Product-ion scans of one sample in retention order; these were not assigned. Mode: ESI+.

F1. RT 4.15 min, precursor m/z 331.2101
260.9173 / 53
299.9030 / 53
329.1947 / 216
331.2106 / 999

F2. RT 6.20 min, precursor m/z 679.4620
679.4604 / 999

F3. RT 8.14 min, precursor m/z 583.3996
580.3555 / 68
583.4026 / 999

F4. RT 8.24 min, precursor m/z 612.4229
117.0929 / 54
612.4240 / 999

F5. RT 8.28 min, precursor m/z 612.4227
87.0442 / 54
159.1724 / 35
609.4090 / 51
612.4244 / 999

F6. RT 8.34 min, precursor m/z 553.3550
87.0451 / 189
223.0680 / 148
225.0487 / 81
226.0474 / 26
281.0626 / 29
285.0150 / 100
287.0197 / 34
299.0658 / 164
300.0689 / 54
327.1982 / 23
355.0733 / 121
356.0761 / 23
530.3477 / 77
530.8538 / 31
531.3504 / 26
550.6357 / 144
551.6364 / 72
553.3542 / 999

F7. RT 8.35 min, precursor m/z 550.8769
87.0459 / 999
223.0689 / 680
225.0465 / 539
285.0129 / 308
299.0630 / 265
355.0737 / 480
371.1085 / 259
530.3496 / 570
530.8597 / 511

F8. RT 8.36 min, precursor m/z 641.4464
117.0940 / 49
641.4441 / 999

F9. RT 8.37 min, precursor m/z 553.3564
87.0456 / 230
88.0476 / 32
133.0872 / 69
223.0682 / 200
225.0459 / 84
285.0137 / 44
286.0169 / 32
299.0675 / 54
300.0702 / 50
341.1959 / 32
355.0713 / 107
357.0706 / 46
371.1131 / 31
530.3571 / 65
530.8545 / 50
550.6411 / 176
551.6392 / 105
553.3560 / 999

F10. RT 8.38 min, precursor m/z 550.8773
85.1038 / 275
87.0466 / 999
133.0887 / 310
223.0661 / 582
225.0421 / 289
240.9211 / 301
285.0141 / 324
298.3478 / 243
299.0673 / 469
355.0747 / 492
530.3558 / 738
530.8588 / 292

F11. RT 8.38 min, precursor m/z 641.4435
87.0458 / 27
117.0909 / 34
175.1359 / 28
311.3005 / 20
371.2454 / 21
390.8678 / 21
641.4454 / 999

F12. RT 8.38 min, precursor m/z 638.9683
117.0923 / 999
175.1381 / 640
186.1290 / 281
291.2189 / 306
309.2870 / 412
390.8573 / 270
460.8139 / 299
487.3423 / 302

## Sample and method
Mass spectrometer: maXis
Run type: blank
Method: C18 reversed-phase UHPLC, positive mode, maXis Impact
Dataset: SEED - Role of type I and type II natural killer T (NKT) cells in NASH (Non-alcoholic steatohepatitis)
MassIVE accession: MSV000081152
